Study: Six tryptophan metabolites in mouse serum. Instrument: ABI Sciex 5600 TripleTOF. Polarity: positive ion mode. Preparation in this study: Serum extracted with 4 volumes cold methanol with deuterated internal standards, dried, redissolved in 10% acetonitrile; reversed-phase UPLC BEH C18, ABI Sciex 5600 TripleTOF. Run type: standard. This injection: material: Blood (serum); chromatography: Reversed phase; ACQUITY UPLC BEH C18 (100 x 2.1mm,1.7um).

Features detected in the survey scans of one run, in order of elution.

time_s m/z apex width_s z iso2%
1171 425.7629 3.6e2 14 - -
1171 209.9341 2.8e2 24 - -
1171 225.9121 2.5e2 19 - -
1171 320.8742 2.3e2 10 - -
1171 466.7206 2.0e2 12 - -
1171 358.2041 2.0e2 12 - -
1174 358.8118 1.1e3 14 - -
1174 370.8367 6.3e2 26 - -
1174 282.9104 5.2e2 21 - -
1174 387.8166 4.6e2 14 - -
1174 925.4231 4.2e2 7 - -
1174 346.7885 3.7e2 19 - -
1174 508.7130 3.0e2 14 - -
1174 330.8154 2.7e2 26 - -
1174 350.7805 2.5e2 19 - -
1174 55.0093 2.1e2 24 - -
1174 132.9312 2.0e2 17 - -
1174 281.8318 1.8e2 17 - -
1174 272.8839 1.7e2 14 - -
1176 172.9767 8.2e2 33 - -
1176 95.9528 5.9e2 26 - -
1176 270.8863 4.8e2 26 - -
1176 359.8166 4.6e2 26 - -
1176 81.9987 3.9e2 24 - -
1176 255.1191 3.0e2 7 - -
1176 313.1600 1.7e2 21 - -
1178 77.9987 1.2e3 26 - -
1178 120.9682 8.5e2 29 - -
1178 481.7254 7.0e2 14 - -
1178 452.7228 6.5e2 14 - -
1178 434.7139 5.4e2 19 - -
1178 299.9116 5.4e2 12 - -
1178 83.4973 5.0e2 26 - -
1178 521.7696 2.6e2 17 - -
1178 275.8634 2.4e2 26 - -
1178 265.8603 1.9e2 17 - -
1181 277.8603 1.2e3 24 - -
1181 334.7885 8.2e2 17 - -
1181 409.7891 7.8e2 21 - -
1181 392.8170 7.0e2 12 - -
1181 279.8574 6.3e2 21 - -
1181 90.4892 6.0e2 29 - -
1181 69.4945 4.4e2 26 - -
1181 172.8625 3.9e2 21 - -
1181 537.7150 3.7e2 26 - -
1181 356.8151 2.9e2 17 - -
1181 265.8652 2.6e2 19 - -
1181 96.9997 2.4e2 12 - -
1183 525.7143 6.9e2 17 - -
1183 492.7417 5.9e2 10 - -
1183 597.6453 5.8e2 21 - -
1183 185.9212 4.8e2 21 - -
1183 127.4571 4.7e2 26 - -
1183 282.3347 3.6e2 14 - -
1183 318.8870 2.8e2 17 - -
1183 523.7166 2.8e2 14 - -
1183 243.1200 2.7e2 26 - -
1183 349.7889 2.5e2 26 - -
1183 69.9344 1.8e2 21 - -
1186 104.9580 5.7e2 26 - -
1186 377.7879 4.2e2 29 - -
1186 157.9684 2.1e2 17 - -
1188 236.8345 5.2e2 29 - -
1188 318.7925 5.0e2 26 - -
1188 558.6897 3.3e2 21 - -
1188 238.8313 2.0e2 17 - -
